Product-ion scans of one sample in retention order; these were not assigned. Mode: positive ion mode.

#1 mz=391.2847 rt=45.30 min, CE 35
149.014 (1000) 150.078 (44) 166.965 (247) 260.013 (53) 278.937 (311) 280.123 (32) 345.015 (37) 349.316 (34) 350.911 (33) 372.272 (31) 373.297 (64)

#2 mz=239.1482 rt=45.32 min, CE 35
88.951 (231) 133.027 (492) 151.049 (58) 177.176 (108) 193.026 (65) 195.039 (1000)

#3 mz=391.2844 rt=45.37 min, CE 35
148.977 (1000) 166.959 (215) 278.985 (319) 326.907 (31) 345.053 (35) 350.951 (32) 373.227 (71)

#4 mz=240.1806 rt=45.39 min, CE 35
89.053 (141) 133.072 (325) 151.036 (35) 177.033 (81) 195.046 (1000) 196.084 (71) 198.119 (38)

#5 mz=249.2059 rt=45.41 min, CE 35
101.049 (71) 114.966 (363) 116.084 (37) 117.000 (112) 172.946 (1000) 174.039 (99) 174.986 (83) 230.970 (55)

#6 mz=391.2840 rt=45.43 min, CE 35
148.983 (1000) 150.035 (50) 166.981 (248) 278.938 (282) 345.172 (46) 372.340 (38) 373.232 (76)

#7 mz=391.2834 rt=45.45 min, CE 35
148.929 (1000) 150.075 (51) 167.058 (248) 278.934 (284) 344.929 (42) 350.764 (42) 373.130 (69)

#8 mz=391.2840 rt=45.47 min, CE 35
149.061 (1000) 150.125 (58) 166.952 (222) 260.008 (41) 260.824 (80) 278.949 (317) 280.009 (32) 372.209 (40) 373.272 (57)

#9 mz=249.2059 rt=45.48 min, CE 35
101.023 (50) 115.000 (339) 117.086 (147) 172.989 (1000) 174.032 (104) 174.945 (66) 230.922 (53)

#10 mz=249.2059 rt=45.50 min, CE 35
100.959 (69) 114.928 (325) 116.955 (118) 173.007 (1000) 174.054 (124) 175.005 (65) 230.903 (49)

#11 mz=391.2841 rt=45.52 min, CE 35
149.060 (1000) 150.101 (57) 166.900 (268) 260.139 (53) 260.778 (100) 278.902 (353) 344.986 (51) 372.128 (42) 373.147 (93)

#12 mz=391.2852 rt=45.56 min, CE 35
148.988 (1000) 150.091 (60) 167.012 (217) 260.019 (44) 260.771 (72) 278.910 (281) 279.880 (34) 345.093 (49) 373.234 (75)

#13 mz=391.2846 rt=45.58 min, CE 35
149.032 (1000) 150.039 (56) 166.972 (225) 278.982 (400) 327.168 (32) 344.966 (49) 373.130 (106)

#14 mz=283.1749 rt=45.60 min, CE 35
89.100 (47) 133.036 (80) 176.974 (63) 239.083 (1000) 266.935 (30)

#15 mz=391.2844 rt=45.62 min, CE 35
148.959 (1000) 150.079 (47) 166.945 (244) 260.010 (49) 260.721 (61) 278.927 (334) 344.978 (55) 372.219 (48) 373.258 (85)

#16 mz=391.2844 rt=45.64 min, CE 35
149.028 (1000) 150.150 (61) 167.053 (236) 260.747 (125) 278.863 (305) 345.100 (35) 351.050 (36) 372.256 (35) 373.151 (67)

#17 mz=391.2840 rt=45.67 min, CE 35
148.988 (1000) 150.073 (52) 166.983 (285) 278.934 (217) 279.907 (36) 326.964 (41) 345.023 (68) 373.208 (94)

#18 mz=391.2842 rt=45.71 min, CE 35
149.006 (1000) 150.050 (46) 166.977 (224) 278.882 (296) 326.952 (37) 345.138 (54) 349.032 (32) 372.181 (46) 373.261 (71)

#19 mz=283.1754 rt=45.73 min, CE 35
89.110 (46) 133.057 (80) 177.029 (61) 239.136 (1000)

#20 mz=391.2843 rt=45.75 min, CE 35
148.999 (1000) 150.106 (50) 166.953 (240) 260.754 (140) 278.932 (340) 280.033 (34) 326.985 (40) 345.098 (79) 349.010 (43) 372.445 (57) 373.235 (66)

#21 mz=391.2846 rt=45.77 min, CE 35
148.998 (1000) 150.108 (54) 166.983 (192) 278.986 (320) 280.018 (48) 327.039 (31) 344.944 (59) 371.924 (41) 373.112 (94)

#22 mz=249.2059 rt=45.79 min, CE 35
100.965 (61) 114.974 (324) 117.101 (130) 173.024 (1000) 174.000 (110) 175.088 (73) 230.985 (49)

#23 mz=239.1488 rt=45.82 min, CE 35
89.015 (223) 133.011 (548) 151.093 (55) 176.992 (113) 193.017 (61) 195.135 (1000) 221.082 (39)

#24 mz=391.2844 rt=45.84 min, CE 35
149.012 (1000) 150.139 (45) 166.975 (305) 278.958 (300) 279.902 (33) 345.005 (58) 350.846 (36) 372.200 (66) 373.232 (68)

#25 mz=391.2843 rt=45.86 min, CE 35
149.007 (1000) 150.132 (65) 167.048 (237) 278.932 (344) 326.975 (51) 345.158 (72) 372.413 (39) 373.156 (109)

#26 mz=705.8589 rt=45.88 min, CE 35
254.878 (333) 505.867 (485) 512.971 (439) 567.927 (548) 569.187 (503) 589.865 (362) 590.968 (359) 618.682 (329) 638.138 (353) 645.416 (676) 646.651 (429) 651.982 (358) 658.687 (799) 659.878 (1000) 660.756 (843) 664.031 (511) 684.621 (460) 696.912 (331)

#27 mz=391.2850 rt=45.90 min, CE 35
148.946 (1000) 150.102 (54) 166.957 (238) 278.927 (290) 345.055 (66) 349.173 (31) 351.029 (43) 372.259 (33) 373.224 (65) 374.169 (31)

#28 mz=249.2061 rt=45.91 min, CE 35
101.070 (50) 114.932 (296) 116.977 (108) 172.982 (1000) 174.002 (103) 175.057 (91) 230.874 (54)

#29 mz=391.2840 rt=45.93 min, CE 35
149.020 (1000) 150.075 (45) 166.970 (263) 260.017 (60) 260.783 (88) 278.843 (323) 345.042 (55) 372.415 (37) 373.164 (102)

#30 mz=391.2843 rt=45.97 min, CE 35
148.999 (1000) 150.004 (31) 166.954 (217) 259.903 (37) 279.016 (289) 344.969 (39) 372.276 (35) 373.276 (74)

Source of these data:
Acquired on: LTQ-FT (Thermo Fisher Scientific)
Run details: a blank or control run
Title: Lotus japonicus flower metabolite analysis
Accession: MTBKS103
